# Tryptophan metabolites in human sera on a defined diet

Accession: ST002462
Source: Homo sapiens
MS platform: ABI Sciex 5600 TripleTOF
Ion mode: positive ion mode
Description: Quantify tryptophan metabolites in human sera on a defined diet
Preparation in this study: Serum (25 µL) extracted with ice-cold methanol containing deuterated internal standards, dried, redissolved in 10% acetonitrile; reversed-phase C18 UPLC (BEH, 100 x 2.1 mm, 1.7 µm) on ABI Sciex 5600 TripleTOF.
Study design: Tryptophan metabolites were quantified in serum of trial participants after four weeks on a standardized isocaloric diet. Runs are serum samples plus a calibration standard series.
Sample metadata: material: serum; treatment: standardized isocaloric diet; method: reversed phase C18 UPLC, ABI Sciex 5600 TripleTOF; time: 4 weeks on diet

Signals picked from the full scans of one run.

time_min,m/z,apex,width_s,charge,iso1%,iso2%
13.49,347.262,2.4e2,30,-,-,-
13.49,487.411,2.2e2,21,-,-,-
13.49,225.211,1.7e2,37,-,-,-
13.49,403.407,1.3e2,16,-,-,-
13.53,273.139,7.4e2,16,-,-,-
13.53,352.208,6.9e2,9,-,-,-
13.53,366.275,6.7e2,11,-,-,-
13.53,367.254,5.7e2,12,-,-,-
13.53,464.370,4.7e2,21,-,-,-
13.53,370.220,4.3e2,9,-,-,-
13.53,251.191,3.7e2,18,-,-,-
13.53,385.811,2.7e2,11,-,-,-
13.53,289.286,2.6e2,14,-,-,-
13.53,179.197,2.2e2,23,-,-,-
13.53,279.413,2.2e2,18,-,-,-
13.57,275.230,6.4e2,9,-,-,-
13.57,311.257,3.1e2,46,-,-,-
13.57,281.243,1.2e2,34,-,-,-
13.61,351.258,6.3e2,41,-,-,-
13.61,364.327,4.9e2,16,-,-,-
13.61,393.342,4.0e2,51,-,-,-
13.61,261.177,3.7e2,46,-,-,-
13.61,489.416,3.7e2,21,-,-,-
13.61,342.343,3.5e2,18,-,-,-
13.61,447.438,2.5e2,28,-,-,-
13.61,227.189,2.5e2,25,-,-,-
13.61,324.329,2.4e2,34,-,-,-
13.61,363.225,1.9e2,21,-,-,-
13.61,421.377,1.7e2,11,-,-,-
13.61,323.295,1.7e2,18,-,-,-
13.61,435.326,1.7e2,32,-,-,-
13.61,209.176,1.5e2,39,-,-,-
13.65,433.367,6.2e2,7,-,-,-
13.65,381.314,5.3e2,14,-,-,-
13.65,493.336,4.6e2,11,-,-,-
13.65,491.907,3.9e2,11,-,-,-
13.65,477.381,3.8e2,9,-,-,-
13.65,379.293,3.3e2,44,-,-,-
13.65,405.312,3.2e2,25,-,-,-
13.65,405.381,2.7e2,18,-,-,-
